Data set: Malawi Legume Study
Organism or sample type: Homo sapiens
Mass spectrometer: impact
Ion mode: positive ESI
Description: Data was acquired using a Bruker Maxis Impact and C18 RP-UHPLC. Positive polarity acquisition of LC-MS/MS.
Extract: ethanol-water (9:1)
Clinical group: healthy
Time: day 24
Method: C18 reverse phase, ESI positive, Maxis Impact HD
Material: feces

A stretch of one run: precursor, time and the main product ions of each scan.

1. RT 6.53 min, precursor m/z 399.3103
| m/z | rel. int. |
|---|---|
| 75.0427 | 11 |
| 109.0963 | 8 |
| 127.1148 | 7 |
| 245.1586 | 9 |
| 299.1914 | 11 |
| 304.9834 | 6 |
| 313.1996 | 9 |
| 321.2084 | 8 |
| 339.1100 | 9 |
| 340.1642 | 7 |
| 340.2213 | 12 |
| 343.2311 | 8 |
| 351.2445 | 9 |
| 360.7712 | 7 |
| 373.4572 | 7 |
| 376.9948 | 6 |
| 378.0020 | 12 |
| 382.0300 | 10 |
| 395.9692 | 6 |
| 397.1422 | 6 |
| 397.3625 | 7 |
| 399.3131 | 100 |

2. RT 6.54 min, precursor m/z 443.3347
| m/z | rel. int. |
|---|---|
| 133.0855 | 8 |
| 165.0898 | 6 |
| 179.1467 | 8 |
| 179.1839 | 6 |
| 201.1588 | 7 |
| 219.0973 | 6 |
| 225.2251 | 5 |
| 255.0634 | 7 |
| 275.1964 | 6 |
| 299.2601 | 6 |
| 313.2029 | 6 |
| 391.0309 | 9 |
| 397.0661 | 6 |
| 409.2770 | 7 |
| 411.9664 | 13 |
| 415.1906 | 6 |
| 419.7894 | 6 |
| 424.1096 | 9 |
| 437.9972 | 8 |
| 441.2677 | 6 |
| 441.3272 | 8 |
| 443.3387 | 100 |

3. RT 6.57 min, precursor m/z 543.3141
| m/z | rel. int. |
|---|---|
| 91.0417 | 8 |
| 132.9624 | 7 |
| 136.9347 | 13 |
| 234.9302 | 7 |
| 235.9964 | 11 |
| 260.9576 | 8 |
| 278.8630 | 10 |
| 295.2148 | 7 |
| 295.9748 | 7 |
| 304.9513 | 7 |
| 331.2854 | 6 |
| 422.7251 | 8 |
| 475.3246 | 9 |
| 495.4933 | 7 |
| 496.0698 | 10 |
| 497.3019 | 8 |
| 503.9937 | 7 |
| 505.1666 | 9 |
| 540.4135 | 9 |
| 541.3470 | 15 |
| 541.7898 | 9 |
| 543.3176 | 100 |

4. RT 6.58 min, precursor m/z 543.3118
| m/z | rel. int. |
|---|---|
| 99.0801 | 5 |
| 180.1038 | 6 |
| 194.0327 | 7 |
| 210.9024 | 6 |
| 287.1314 | 7 |
| 288.9226 | 6 |
| 295.2307 | 5 |
| 320.1662 | 9 |
| 339.3531 | 8 |
| 341.2636 | 10 |
| 413.2656 | 6 |
| 418.8955 | 6 |
| 419.0137 | 8 |
| 422.1692 | 5 |
| 435.2726 | 6 |
| 440.0599 | 8 |
| 460.8451 | 8 |
| 486.5426 | 8 |
| 497.3124 | 18 |
| 501.0155 | 8 |
| 541.3353 | 7 |
| 543.3145 | 100 |

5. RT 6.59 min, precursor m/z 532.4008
| m/z | rel. int. |
|---|---|
| 99.9849 | 13 |
| 179.0157 | 9 |
| 189.0397 | 12 |
| 216.9810 | 12 |
| 245.0244 | 9 |
| 247.0558 | 10 |
| 313.0226 | 17 |
| 315.9903 | 9 |
| 343.3177 | 9 |
| 345.1047 | 11 |
| 386.8385 | 10 |
| 394.8752 | 12 |
| 447.7416 | 10 |
| 486.5243 | 10 |
| 491.2426 | 18 |
| 495.3469 | 18 |
| 506.9770 | 10 |
| 508.8170 | 13 |
| 509.8074 | 10 |
| 511.6063 | 12 |
| 511.9615 | 10 |
| 532.3936 | 100 |

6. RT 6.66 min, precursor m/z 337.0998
| m/z | rel. int. |
|---|---|
| 81.0673 | 72 |
| 133.0890 | 66 |
| 137.1272 | 59 |
| 178.9946 | 59 |
| 221.1958 | 63 |
| 241.0953 | 75 |
| 242.9749 | 53 |
| 245.8863 | 53 |
| 270.0734 | 100 |
| 275.1555 | 53 |
| 320.3052 | 53 |
| 335.2386 | 88 |
| 335.2961 | 59 |

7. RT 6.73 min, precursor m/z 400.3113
| m/z | rel. int. |
|---|---|
| 101.0594 | 24 |
| 128.9545 | 31 |
| 151.9848 | 17 |
| 178.1321 | 25 |
| 212.1030 | 39 |
| 217.2074 | 33 |
| 252.9267 | 25 |
| 269.1164 | 33 |
| 279.0396 | 30 |
| 291.9995 | 25 |
| 292.1347 | 27 |
| 317.2051 | 23 |
| 322.9911 | 23 |
| 338.3046 | 23 |
| 350.2813 | 31 |
| 358.7545 | 30 |
| 360.0114 | 33 |
| 360.1996 | 23 |
| 366.9689 | 29 |
| 387.0145 | 32 |
| 392.9556 | 19 |
| 400.3152 | 100 |

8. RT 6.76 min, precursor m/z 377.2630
| m/z | rel. int. |
|---|---|
| 102.0374 | 9 |
| 128.0602 | 7 |
| 133.0837 | 8 |
| 147.1187 | 8 |
| 149.0571 | 8 |
| 195.1204 | 10 |
| 215.0211 | 6 |
| 231.0462 | 8 |
| 273.1617 | 9 |
| 279.0922 | 8 |
| 283.1953 | 5 |
| 316.9960 | 8 |
| 321.0527 | 9 |
| 324.8417 | 5 |
| 331.6859 | 7 |
| 335.2211 | 7 |
| 359.2084 | 6 |
| 371.1601 | 8 |
| 377.2684 | 100 |

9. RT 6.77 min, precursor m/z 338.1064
| m/z | rel. int. |
|---|---|
| 85.0307 | 18 |
| 136.0092 | 15 |
| 181.9803 | 24 |
| 204.1069 | 18 |
| 209.0489 | 18 |
| 213.1161 | 28 |
| 261.1734 | 27 |
| 262.0489 | 16 |
| 292.9997 | 20 |
| 298.0726 | 15 |
| 313.0799 | 12 |
| 318.1792 | 22 |
| 331.2264 | 18 |
| 338.1108 | 100 |

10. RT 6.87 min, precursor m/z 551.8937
| m/z | rel. int. |
|---|---|
| 80.9472 | 89 |
| 117.0827 | 78 |
| 140.0798 | 94 |
| 169.1064 | 67 |
| 173.1303 | 58 |
| 255.1440 | 61 |
| 323.8111 | 61 |
| 331.2308 | 72 |
| 351.0040 | 89 |
| 368.3177 | 67 |
| 373.0397 | 67 |
| 380.3168 | 56 |
| 422.9645 | 64 |
| 435.1796 | 89 |
| 464.7950 | 78 |
| 474.3405 | 58 |
| 480.2101 | 81 |
| 509.0858 | 100 |
| 526.2280 | 53 |
| 530.7233 | 67 |
| 534.3195 | 58 |
| 543.3778 | 64 |

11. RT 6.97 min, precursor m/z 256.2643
| m/z | rel. int. |
|---|---|
| 84.0829 | 9 |
| 95.0783 | 4 |
| 102.0894 | 32 |
| 107.0871 | 8 |
| 109.1018 | 16 |
| 115.0793 | 6 |
| 162.1099 | 12 |
| 189.9979 | 7 |
| 191.1076 | 8 |
| 197.1463 | 7 |
| 212.1445 | 6 |
| 227.0529 | 12 |
| 228.2393 | 6 |
| 236.2267 | 4 |
| 237.2176 | 5 |
| 256.2663 | 100 |

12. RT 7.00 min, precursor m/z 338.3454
| m/z | rel. int. |
|---|---|
| 82.9448 | 45 |
| 95.0860 | 48 |
| 125.0969 | 64 |
| 128.9517 | 52 |
| 131.0325 | 69 |
| 135.1148 | 74 |
| 137.1287 | 48 |
| 139.1125 | 76 |
| 149.1287 | 57 |
| 158.9303 | 43 |
| 195.0121 | 71 |
| 195.1704 | 52 |
| 200.9463 | 48 |
| 229.0901 | 86 |
| 278.8948 | 40 |
| 279.0814 | 40 |
| 296.3034 | 100 |
| 297.9224 | 48 |
| 313.0447 | 50 |
| 332.2225 | 64 |
| 336.1801 | 76 |
| 336.2966 | 67 |

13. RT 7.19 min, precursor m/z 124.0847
| m/z | rel. int. |
|---|---|
| 84.9598 | 5 |
| 119.9620 | 6 |
| 124.0863 | 100 |

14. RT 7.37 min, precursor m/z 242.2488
| m/z | rel. int. |
|---|---|
| 84.0772 | 5 |
| 97.1010 | 6 |
| 99.1156 | 6 |
| 115.9612 | 8 |
| 159.0908 | 10 |
| 198.1585 | 5 |
| 224.9283 | 8 |
| 242.2522 | 100 |

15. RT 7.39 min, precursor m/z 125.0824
| m/z | rel. int. |
|---|---|
| 119.8473 | 23 |
| 119.9610 | 22 |
| 125.0831 | 100 |

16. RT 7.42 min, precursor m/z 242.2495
| m/z | rel. int. |
|---|---|
| 83.0886 | 11 |
| 84.0810 | 7 |
| 96.0874 | 5 |
| 113.0605 | 4 |
| 126.9718 | 9 |
| 135.9745 | 5 |
| 142.9494 | 8 |
| 178.9340 | 5 |
| 200.0900 | 6 |
| 225.0244 | 5 |
| 242.2522 | 100 |

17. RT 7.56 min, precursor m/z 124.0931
| m/z | rel. int. |
|---|---|
| 84.9434 | 45 |
| 84.9629 | 100 |
| 97.0798 | 43 |
| 102.9562 | 48 |
| 115.9610 | 48 |

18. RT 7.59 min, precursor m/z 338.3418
| m/z | rel. int. |
|---|---|
| 82.9465 | 26 |
| 135.1184 | 17 |
| 149.0683 | 18 |
| 153.1275 | 20 |
| 184.0743 | 22 |
| 195.8742 | 34 |
| 240.2336 | 21 |
| 287.1155 | 17 |
| 290.8917 | 18 |
| 321.3199 | 39 |
| 322.3079 | 20 |
| 338.3455 | 100 |

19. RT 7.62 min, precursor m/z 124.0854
| m/z | rel. int. |
|---|---|
| 83.0631 | 7 |
| 107.0594 | 6 |
| 115.9654 | 14 |
| 116.9696 | 5 |
| 124.0867 | 100 |

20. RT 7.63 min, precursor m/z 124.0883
| m/z | rel. int. |
|---|---|
| 83.0601 | 10 |
| 84.0414 | 4 |
| 105.0327 | 4 |
| 116.9701 | 3 |
| 122.0723 | 3 |
| 124.0870 | 100 |

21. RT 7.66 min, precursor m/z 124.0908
| m/z | rel. int. |
|---|---|
| 122.8534 | 3 |
| 123.0935 | 22 |
| 123.9690 | 3 |
| 124.0871 | 100 |

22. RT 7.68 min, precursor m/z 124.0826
| m/z | rel. int. |
|---|---|
| 115.9657 | 4 |
| 116.9707 | 6 |
| 124.0862 | 100 |

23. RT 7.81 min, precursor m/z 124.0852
| m/z | rel. int. |
|---|---|
| 116.9676 | 3 |
| 124.0863 | 100 |

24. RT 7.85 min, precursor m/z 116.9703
| m/z | rel. int. |
|---|---|
| 74.9381 | 52 |
| 92.9470 | 21 |
| 94.9420 | 15 |
| 116.9730 | 100 |

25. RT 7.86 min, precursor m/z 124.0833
| m/z | rel. int. |
|---|---|
| 83.0602 | 3 |
| 107.0631 | 5 |
| 108.0461 | 4 |
| 124.0867 | 100 |

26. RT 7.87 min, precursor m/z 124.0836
| m/z | rel. int. |
|---|---|
| 115.9540 | 2 |
| 116.9678 | 3 |
| 124.0868 | 100 |

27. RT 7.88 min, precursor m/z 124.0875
| m/z | rel. int. |
|---|---|
| 116.9688 | 3 |
| 124.0868 | 100 |

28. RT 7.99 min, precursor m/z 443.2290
| m/z | rel. int. |
|---|---|
| 90.9767 | 9 |
| 109.0265 | 36 |
| 145.0899 | 8 |
| 148.0647 | 9 |
| 182.8974 | 8 |
| 197.0824 | 83 |
| 198.0863 | 15 |
| 207.0296 | 7 |
| 227.8701 | 7 |
| 243.0498 | 7 |
| 259.7792 | 8 |
| 267.0827 | 11 |
| 267.1218 | 100 |
| 304.9188 | 7 |
| 324.8123 | 7 |
| 330.8682 | 11 |
| 359.0331 | 7 |
| 364.1744 | 7 |
| 395.9773 | 8 |
| 422.3934 | 9 |
| 423.3962 | 8 |
| 441.3446 | 8 |

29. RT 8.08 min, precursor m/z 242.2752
| m/z | rel. int. |
|---|---|
| 85.0916 | 100 |
| 150.1171 | 81 |
| 170.0902 | 81 |
| 189.8741 | 77 |
| 203.1143 | 92 |
| 230.8699 | 62 |
| 236.9107 | 73 |

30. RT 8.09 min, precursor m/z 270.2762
| m/z | rel. int. |
|---|---|
| 80.9491 | 6 |
| 84.0722 | 11 |
| 225.1097 | 6 |
| 230.1345 | 6 |
| 233.0676 | 5 |
| 270.2787 | 100 |
